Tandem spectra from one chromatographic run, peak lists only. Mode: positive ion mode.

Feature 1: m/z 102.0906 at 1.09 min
main peaks:
60.047; 60.084; 102.093
other peaks:
53.006; 57.072; 58.068; 74.097; 84.082

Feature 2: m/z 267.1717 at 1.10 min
main peaks:
98.985; 155.048; 211.110; 267.175
other peaks:
57.071; 80.976; 183.117; 192.950; 225.183; 235.178; 249.184

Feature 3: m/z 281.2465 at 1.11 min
main peaks:
149.024; 150.026; 151.028; 207.091; 281.248
other peaks:
57.071; 65.041; 67.059; 81.070; 83.087; 95.087; 107.085; 119.085; 121.026; 121.104; 122.032; 123.032; 127.113; 133.064; 135.083; 155.143; 198.091; 205.088; 206.086; 225.098; 235.251; 249.180; 263.236

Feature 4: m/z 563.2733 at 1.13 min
main peaks:
563.279
other peaks:
59.062; 88.110; 285.168; 419.174; 483.413; 485.293; 503.296; 509.400; 527.392; 545.411; 545.436

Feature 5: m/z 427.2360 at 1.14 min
main peaks:
59.063; 427.236
other peaks:
88.114; 89.115; 119.087; 134.067; 167.101; 228.218; 344.974; 344.990; 367.122; 383.168; 385.172; 391.318; 391.335; 409.291; 409.325; 410.324

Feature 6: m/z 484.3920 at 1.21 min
main peaks:
403.358; 413.343; 421.369; 431.352; 449.361; 467.371; 484.386
other peaks:
88.112; 184.074; 185.073; 186.077; 245.230; 263.238; 281.245; 303.232; 315.264; 319.227; 319.266; 327.204; 355.245; 377.330; 385.343; 389.340; 395.334; 407.347; 448.333; 466.314; 466.333

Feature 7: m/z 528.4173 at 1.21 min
main peaks:
387.281; 457.366; 475.380; 493.393; 511.397; 528.419
other peaks:
59.061; 89.060; 163.146; 250.185; 251.203; 335.291; 349.299; 349.321; 351.248; 381.293; 385.285; 393.341; 395.361; 429.377; 433.367; 439.350; 447.387; 470.323; 473.871; 491.818; 493.325; 510.287

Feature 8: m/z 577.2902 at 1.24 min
main peaks:
577.289
other peaks:
59.062; 104.105; 163.121; 456.174; 494.325; 517.262; 518.322; 519.324; 520.336; 559.458; 560.380

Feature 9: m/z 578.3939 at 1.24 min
main peaks:
520.340; 578.392
other peaks:
104.107; 184.073; 502.327

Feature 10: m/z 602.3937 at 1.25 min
main peaks:
544.340; 602.391
other peaks:
104.107; 184.072; 526.329

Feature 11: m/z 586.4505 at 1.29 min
main peaks:
415.252; 586.453
other peaks:
59.062; 89.059; 133.086; 177.111; 221.148; 262.074; 291.262; 299.128; 309.193; 371.224; 445.229; 464.218; 474.264; 504.311; 525.418; 526.358; 527.206; 527.229; 569.425; 569.459

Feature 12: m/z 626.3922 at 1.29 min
main peaks:
568.340
other peaks:
104.107; 184.073; 463.223; 542.339; 550.327; 566.313; 591.464; 609.449; 626.394

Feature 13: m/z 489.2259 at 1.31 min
main peaks:
59.062; 416.213; 489.230
other peaks:
89.112; 119.084; 119.092; 120.088; 133.066; 135.083; 136.080; 211.116; 249.114; 415.217; 418.394; 431.181; 445.379; 454.352; 454.404; 471.376; 472.275; 472.324

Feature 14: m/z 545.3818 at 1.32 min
main peaks:
104.107; 184.073; 185.076; 527.333
other peaks:
86.097; 105.110; 125.000; 258.108; 543.610

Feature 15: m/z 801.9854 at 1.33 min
main peaks:
483.250; 542.323; 801.988
other peaks:
104.105; 184.072; 520.346; 543.312; 543.331; 544.348; 558.281; 566.316; 742.282

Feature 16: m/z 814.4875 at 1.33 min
main peaks:
542.322; 543.331; 566.326; 567.322
other peaks:
104.109; 184.073; 483.244; 484.270; 499.239; 503.192; 507.235; 507.273; 508.238; 508.259; 519.333; 520.337; 520.355; 544.311; 544.339; 558.295; 567.354; 568.324

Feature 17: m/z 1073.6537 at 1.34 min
main peaks:
542.322; 1061.650; 1073.649
other peaks:
483.241; 507.231; 520.339; 526.338; 534.286; 543.336; 544.332; 544.346; 544.368; 545.355; 548.276; 558.289; 559.289; 560.295; 561.295; 566.324; 567.325; 572.359; 582.294; 583.271; 583.302; 1013.586; 1039.670; 1061.701; 1062.660

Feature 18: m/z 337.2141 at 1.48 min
main peaks:
59.062; 337.216
other peaks:
59.091; 81.069; 133.071; 277.097; 277.228; 279.090; 279.104; 301.273; 319.180; 319.252; 320.281

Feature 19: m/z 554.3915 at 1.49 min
main peaks:
184.073; 496.341; 554.395
other peaks:
104.107; 478.330

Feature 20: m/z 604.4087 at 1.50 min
main peaks:
546.357; 604.412
other peaks:
104.108; 184.072; 528.344; 587.410

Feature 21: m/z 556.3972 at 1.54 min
main peaks:
133.085; 371.227; 498.345; 503.410; 521.421; 539.424
other peaks:
89.061; 104.107; 177.111; 184.072; 185.076; 221.137; 223.171; 265.164; 283.173; 327.202; 343.264; 375.364; 379.284; 391.358; 405.370; 415.288; 457.409; 467.388; 480.339; 485.393; 497.343; 526.303

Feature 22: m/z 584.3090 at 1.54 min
main peaks:
497.344; 525.241; 584.311
other peaks:
86.097; 104.108; 184.074; 185.073; 421.227; 479.336; 496.337; 502.369; 518.329; 524.332; 531.428; 549.453; 566.386; 566.397; 567.456; 582.466

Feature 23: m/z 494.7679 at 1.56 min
main peaks:
184.081; 458.387; 459.357; 478.321

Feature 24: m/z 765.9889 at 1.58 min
main peaks:
459.252; 518.322; 765.989
other peaks:
104.109; 313.276; 516.686; 519.326; 534.304

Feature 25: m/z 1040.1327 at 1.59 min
main peaks:
518.320; 1040.142
other peaks:
104.107; 339.278; 459.249; 460.267; 485.266; 496.327; 497.356; 516.675; 519.329; 534.300; 544.335; 545.344; 568.300; 568.328; 927.544; 992.622; 1013.615; 1013.654; 1013.678; 1013.723; 1014.629; 1014.684; 1015.604; 1015.624; 1015.670; 1016.666

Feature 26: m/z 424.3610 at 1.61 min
main peaks:
239.149; 407.339; 424.359
other peaks:
85.028; 89.059; 119.087; 133.085; 151.095; 155.007; 177.114; 195.122; 221.145; 245.222; 361.309; 365.260; 371.297; 389.310; 406.041; 407.253

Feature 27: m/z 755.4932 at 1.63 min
main peaks:
496.341; 497.347; 518.322; 519.327; 755.494
other peaks:
104.107; 184.073; 459.251; 460.255; 462.286; 478.335; 479.322; 479.349; 510.358; 517.668; 598.279

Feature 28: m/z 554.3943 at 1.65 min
main peaks:
496.340
other peaks:
104.107; 184.073; 478.331; 554.394

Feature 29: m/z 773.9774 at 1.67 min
main peaks:
518.320; 534.295; 773.973
other peaks:
104.106; 184.075; 453.165; 459.252; 475.213; 475.231; 496.328; 519.319; 522.381; 611.167; 671.155; 671.190; 714.284

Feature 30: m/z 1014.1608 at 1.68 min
main peaks:
459.247; 518.322; 519.324; 1014.154
other peaks:
460.249; 534.293

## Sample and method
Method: reversed-phase LC-MS positive mode QTOF
Run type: pooled QC
Title: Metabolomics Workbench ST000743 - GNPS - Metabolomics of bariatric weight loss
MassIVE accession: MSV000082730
